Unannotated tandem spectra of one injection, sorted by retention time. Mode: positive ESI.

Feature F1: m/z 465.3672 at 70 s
[67.052,3];
[100.115,8];
[119.047,8];
[184.071,45];
[249.182,18];
[256.295,65];
[264.175,12];
[279.224,45];
[309.251,20];
[345.222,21];
[401.334,92];
[411.325,90];
[412.335,15];
[419.342,8];
[429.334,100];
[447.333,19];
[447.350,94];
[448.111,64];
[448.351,40]

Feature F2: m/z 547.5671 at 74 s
[256.300,100];
[547.567,40]

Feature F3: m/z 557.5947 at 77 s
[256.300,100];
[371.231,1];
[372.232,1];
[504.414,4];
[522.425,10];
[540.429,6];
[557.598,18]

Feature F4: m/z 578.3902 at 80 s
[104.108,2];
[184.073,11];
[502.329,6];
[520.338,100];
[578.390,15]

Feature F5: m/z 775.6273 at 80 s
[256.299,67];
[616.175,24];
[715.283,2];
[775.630,100]

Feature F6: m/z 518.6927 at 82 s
[71.086,3];
[86.098,2];
[100.111,3];
[146.984,28];
[184.075,7];
[239.242,3];
[256.294,2];
[257.237,3];
[313.275,46];
[455.174,6];
[459.247,100];
[465.390,11];
[483.384,3];
[487.760,3];
[500.373,4];
[501.421,2]

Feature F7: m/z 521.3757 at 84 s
[86.098,4];
[104.108,20];
[105.111,6];
[125.000,6];
[184.074,100];
[185.077,27];
[338.277,4];
[503.332,52];
[519.682,2]

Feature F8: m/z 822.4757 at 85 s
[129.019,2];
[139.003,1];
[157.013,3];
[185.081,4];
[213.076,3];
[217.033,5];
[259.154,6];
[269.137,3];
[273.097,9];
[329.159,33];
[361.221,9];
[403.232,100];
[420.259,12];
[822.480,8]

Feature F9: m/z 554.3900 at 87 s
[104.106,1];
[184.074,38];
[478.326,5];
[496.339,100];
[519.402,2];
[537.403,1];
[554.395,15]

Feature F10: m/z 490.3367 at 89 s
[70.069,2];
[88.078,44];
[88.114,100];
[329.170,1];
[403.231,2];
[455.326,1];
[490.334,81]

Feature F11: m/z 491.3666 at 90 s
[88.077,12];
[88.114,23];
[89.081,3];
[89.117,7];
[349.231,1];
[403.235,1];
[474.364,1];
[489.774,1];
[489.787,1];
[491.362,100]

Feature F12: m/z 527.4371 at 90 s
[59.064,27];
[81.073,1];
[86.097,2];
[100.117,2];
[101.121,3];
[104.109,11];
[109.103,1];
[125.105,4];
[133.109,1];
[184.073,11];
[338.282,2];
[347.149,2];
[386.270,7];
[386.298,1];
[425.222,3];
[426.208,2];
[455.176,3];
[467.284,3];
[468.277,2];
[469.344,2];
[484.242,4];
[484.264,4];
[486.310,1];
[492.386,1];
[492.427,1];
[496.315,6];
[509.263,6];
[509.397,2];
[510.314,22];
[510.385,1];
[510.398,2];
[518.332,1];
[525.630,1];
[527.438,100]

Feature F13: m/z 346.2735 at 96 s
[81.070,3];
[98.985,29];
[100.112,3];
[115.126,5];
[124.968,4];
[140.997,2];
[143.012,2];
[154.032,5];
[171.008,5];
[172.989,2];
[174.990,16];
[176.975,2];
[176.987,4];
[177.000,5];
[186.055,5];
[196.046,6];
[214.050,8];
[219.134,3];
[223.144,3];
[240.029,12];
[242.008,11];
[250.987,7];
[251.002,5];
[252.987,9];
[252.999,12];
[256.027,3];
[258.041,7];
[268.147,3];
[284.018,21];
[285.998,3];
[302.024,15];
[302.048,4];
[328.007,2];
[329.004,75];
[329.080,15];
[346.277,100]

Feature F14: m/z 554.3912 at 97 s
[104.108,3];
[184.074,14];
[478.328,9];
[496.340,100];
[554.391,11]

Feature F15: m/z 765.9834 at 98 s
[104.109,2];
[256.299,3];
[459.251,25];
[518.318,100];
[534.299,2];
[765.987,22]

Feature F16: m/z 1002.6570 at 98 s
[104.109,1];
[478.321,1];
[496.339,6];
[497.340,1];
[510.351,1];
[518.318,5];
[534.294,3];
[754.985,1];
[910.526,1];
[991.667,13];
[992.668,1];
[1002.651,100]

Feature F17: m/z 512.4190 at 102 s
[57.075,1];
[71.089,1];
[86.097,1];
[89.060,4];
[100.113,1];
[133.085,6];
[135.115,1];
[169.199,1];
[177.112,4];
[184.074,22];
[185.078,12];
[186.078,8];
[221.140,1];
[251.202,1];
[257.245,1];
[301.276,1];
[307.267,1];
[319.265,1];
[327.202,14];
[377.322,1];
[393.380,1];
[405.357,1];
[407.339,1];
[417.374,2];
[431.387,1];
[441.374,7];
[452.151,1];
[459.361,2];
[459.386,8];
[477.371,2];
[477.396,13];
[494.351,6];
[494.394,1];
[495.397,46];
[496.333,2];
[512.413,100]

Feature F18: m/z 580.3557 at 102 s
[104.108,2];
[184.073,13];
[504.345,7];
[522.355,100]

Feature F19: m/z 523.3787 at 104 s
[86.098,4];
[104.108,20];
[105.112,6];
[125.001,6];
[166.062,2];
[184.074,100];
[185.077,30];
[258.110,2];
[340.293,6];
[446.277,3];
[505.347,55];
[521.693,3]

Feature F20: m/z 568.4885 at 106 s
[100.113,6];
[104.108,1];
[184.074,32];
[256.299,1];
[325.328,1];
[492.345,4];
[509.266,5];
[510.355,100];
[523.359,2];
[533.461,2];
[568.491,24]

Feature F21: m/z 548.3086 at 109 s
[86.099,1];
[100.114,1];
[104.108,3];
[125.003,1];
[162.954,2];
[184.074,15];
[186.069,1];
[327.291,2];
[407.307,1];
[488.308,1];
[489.237,20];
[530.366,4];
[548.311,100]

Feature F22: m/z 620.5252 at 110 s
[100.114,14];
[104.109,6];
[124.997,3];
[184.074,100];
[321.203,3];
[445.202,5];
[457.203,8];
[501.215,2];
[503.405,8];
[504.278,9];
[521.342,2];
[521.417,8];
[522.352,2];
[544.347,4];
[560.305,16];
[560.357,6];
[585.447,4];
[603.352,2];
[603.444,4];
[620.522,77]

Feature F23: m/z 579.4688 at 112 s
[59.063,8];
[104.109,4];
[184.076,3];
[319.186,4];
[337.204,9];
[339.295,16];
[355.219,45];
[458.194,4];
[458.219,4];
[462.306,14];
[480.310,67];
[480.344,50];
[519.267,14];
[521.341,5];
[561.376,5];
[561.489,11];
[577.615,4];
[579.474,100]

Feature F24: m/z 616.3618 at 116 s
[100.112,6];
[498.149,14];
[517.257,20];
[557.161,94];
[616.360,100]

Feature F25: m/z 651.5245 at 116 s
[59.063,11];
[104.108,1];
[184.074,17];
[185.076,8];
[510.348,1];
[510.372,3];
[532.315,1];
[548.323,1];
[591.286,5];
[591.360,1];
[591.389,1];
[634.415,1];
[634.474,4];
[651.524,100]

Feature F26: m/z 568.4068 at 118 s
[104.109,2];
[184.074,12];
[492.343,7];
[510.354,100];
[568.407,14]

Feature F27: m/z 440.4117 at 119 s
[83.089,8];
[85.035,2];
[88.087,5];
[100.115,47];
[198.992,12];
[199.148,5];
[235.244,3];
[253.220,3];
[268.286,11];
[284.302,8];
[286.305,9];
[319.201,6];
[320.199,100];
[359.323,14];
[377.344,15];
[387.326,8];
[405.336,65];
[422.283,14];
[422.326,14];
[423.306,10];
[423.363,59]

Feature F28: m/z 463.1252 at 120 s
[73.052,3];
[74.051,2];
[149.044,12];
[207.033,40];
[223.064,55];
[266.997,20];
[281.053,100];
[297.079,31];
[341.014,7];
[342.026,7];
[355.051,4];
[355.074,23];
[371.105,54];
[430.097,17];
[446.101,28]

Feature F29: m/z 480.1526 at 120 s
[73.047,2];
[104.106,1];
[133.013,2];
[149.045,10];
[167.056,5];
[167.067,1];
[181.029,2];
[184.073,4];
[190.997,2];
[191.008,2];
[207.031,48];
[223.064,79];
[240.099,2];
[241.079,1];
[248.978,3];
[265.018,11];
[267.003,14];
[281.051,100];
[297.082,55];
[339.289,6];
[339.302,4];
[341.019,8];
[355.071,37];
[371.103,33];
[429.097,5];
[445.115,9];
[445.131,2];
[462.305,2];
[463.129,47];
[480.152,11]

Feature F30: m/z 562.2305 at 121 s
[55.058,1];
[83.088,4];
[88.115,1];
[100.114,49];
[282.173,2];
[463.294,1];
[463.417,2];
[473.266,1];
[503.239,2];
[532.332,2];
[534.348,1];
[545.415,4];
[562.232,100]

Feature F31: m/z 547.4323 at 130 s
[146.982,25];
[147.985,2];
[341.306,9];
[342.309,31];
[364.293,2];
[397.316,3];
[415.320,3];
[433.324,2];
[443.316,4];
[487.285,20];
[488.282,100];
[493.410,3];
[529.430,10];
[547.431,44]

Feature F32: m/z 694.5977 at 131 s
[83.088,1];
[100.113,16];
[184.074,4];
[377.201,1];
[378.199,1];
[405.376,1];
[511.340,1];
[559.471,1];
[573.416,4];
[574.273,1];
[574.418,26];
[577.479,2];
[579.533,15];
[595.487,2];
[633.431,1];
[634.435,22];
[635.329,2];
[636.427,3];
[692.375,1];
[694.596,100]

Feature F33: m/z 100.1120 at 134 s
[53.044,5];
[55.059,100];
[83.088,72];
[100.114,64]

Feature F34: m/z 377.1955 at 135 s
[196.907,2];
[256.964,83];
[266.158,3];
[295.196,28];
[317.029,15];
[317.183,5];
[377.197,100]

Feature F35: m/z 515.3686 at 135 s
[100.115,2];
[237.164,1];
[247.166,23];
[265.178,29];
[273.184,19];
[291.191,3];
[291.202,1];
[349.123,2];
[411.171,16];
[434.425,1];
[454.189,3];
[455.173,9];
[455.195,6];
[455.325,3];
[456.303,1];
[462.392,2];
[515.367,100]

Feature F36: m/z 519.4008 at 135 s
[104.995,1];
[161.095,2];
[175.148,1];
[239.145,2];
[239.164,5];
[262.978,2];
[263.262,1];
[265.204,1];
[277.229,1];
[295.176,1];
[295.198,9];
[296.175,2];
[301.199,1];
[303.224,2];
[331.294,1];
[333.292,2];
[347.295,1];
[355.240,2];
[355.256,1];
[373.269,1];
[389.336,1];
[405.309,2];
[415.278,2];
[429.268,2];
[459.200,16];
[459.245,2];
[459.269,1];
[459.303,1];
[460.241,3];
[465.368,4];
[483.376,4];
[483.390,1];
[501.382,6];
[501.399,4];
[502.397,4];
[519.400,100]

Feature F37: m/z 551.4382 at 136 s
[59.064,9];
[100.114,3];
[124.996,1];
[184.072,14];
[185.074,8];
[221.087,1];
[236.156,2];
[295.195,75];
[387.122,1];
[491.293,3];
[491.335,5];
[533.459,6];
[551.434,100]

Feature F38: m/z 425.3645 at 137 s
[59.068,15];
[83.084,37];
[88.114,9];
[100.111,38];
[100.118,27];
[121.105,17];
[129.060,17];
[208.175,15];
[239.152,54];
[240.156,23];
[325.290,27];
[326.200,18];
[326.284,100];
[326.304,9];
[365.189,29];
[390.267,80];
[407.360,61]

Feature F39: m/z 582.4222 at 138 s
[104.108,2];
[184.073,11];
[506.361,7];
[524.371,100];
[582.422,14]

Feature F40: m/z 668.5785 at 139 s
[83.084,1];
[100.113,15];
[184.073,5];
[248.061,1];
[281.249,2];
[317.269,2];
[485.328,1];
[487.302,2];
[524.381,3];
[525.366,1];
[526.370,1];
[537.375,3];
[562.314,1];
[564.178,1];
[564.319,4];
[569.477,1];
[608.246,1];
[609.354,4];
[610.394,3];
[610.417,3];
[615.510,1];
[632.424,2];
[650.398,5];
[650.428,4];
[651.500,1];
[651.520,1];
[668.582,100]

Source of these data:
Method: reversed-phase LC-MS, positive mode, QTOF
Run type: pooled QC
Study: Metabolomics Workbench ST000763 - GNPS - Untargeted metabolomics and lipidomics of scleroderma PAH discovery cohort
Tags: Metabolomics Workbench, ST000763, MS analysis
